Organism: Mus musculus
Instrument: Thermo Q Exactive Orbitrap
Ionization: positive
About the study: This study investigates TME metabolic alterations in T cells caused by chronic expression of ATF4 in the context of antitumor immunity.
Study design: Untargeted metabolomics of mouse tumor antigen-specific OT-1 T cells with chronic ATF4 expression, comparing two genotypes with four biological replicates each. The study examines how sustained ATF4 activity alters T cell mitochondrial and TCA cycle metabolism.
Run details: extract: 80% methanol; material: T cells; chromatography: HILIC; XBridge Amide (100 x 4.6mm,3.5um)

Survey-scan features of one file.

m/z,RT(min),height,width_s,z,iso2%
200.954,4.51,4.5e4,48,-,-
264.985,4.51,4.4e4,43,-,-
296.932,4.51,3.7e4,37,-,-
163.027,4.51,2.7e4,15,-,-
198.956,4.57,2.9e5,41,-,-
189.052,4.57,1.9e5,47,-,-
280.958,4.57,5.7e4,49,-,-
166.093,4.57,4.1e4,12,-,-
200.139,4.57,3.2e4,109,-,-
142.869,4.57,2.0e4,10,-,-
525.579,4.60,8.6e4,59,-,-
166.079,4.60,4.2e4,36,-,-
167.008,4.60,4.2e4,46,-,-
208.034,4.60,3.0e4,43,-,-
168.091,4.60,2.8e4,100,-,-
435.315,4.60,2.4e4,14,-,-
133.107,4.63,1.2e5,26,-,-
132.114,4.63,5.0e4,15,-,-
166.950,4.63,4.9e4,111,-,-
198.123,4.63,3.8e4,83,-,-
75.100,4.63,2.8e4,38,-,-
201.160,4.63,2.3e4,19,-,-
112.076,4.63,2.2e4,15,-,-
190.107,4.63,2.2e4,14,-,-
395.291,4.66,3.8e4,43,-,-
99.092,4.66,2.9e4,119,-,-
212.164,4.66,2.2e4,10,-,-
66.034,4.68,5.4e4,166,-,-
158.843,4.68,3.2e4,39,-,-
164.082,4.71,2.0e4,22,-,-
112.087,4.74,8.9e4,154,-,-
224.139,4.74,2.6e4,78,-,-
168.077,4.74,2.4e4,15,-,-
265.143,4.74,2.3e4,17,-,-
196.108,4.74,2.3e4,17,-,-
207.087,4.77,5.4e4,129,-,-
228.113,4.77,3.6e4,66,-,-
156.845,4.77,3.2e4,34,-,-
240.134,4.77,2.6e4,53,-,-
158.092,4.77,2.2e4,41,-,-
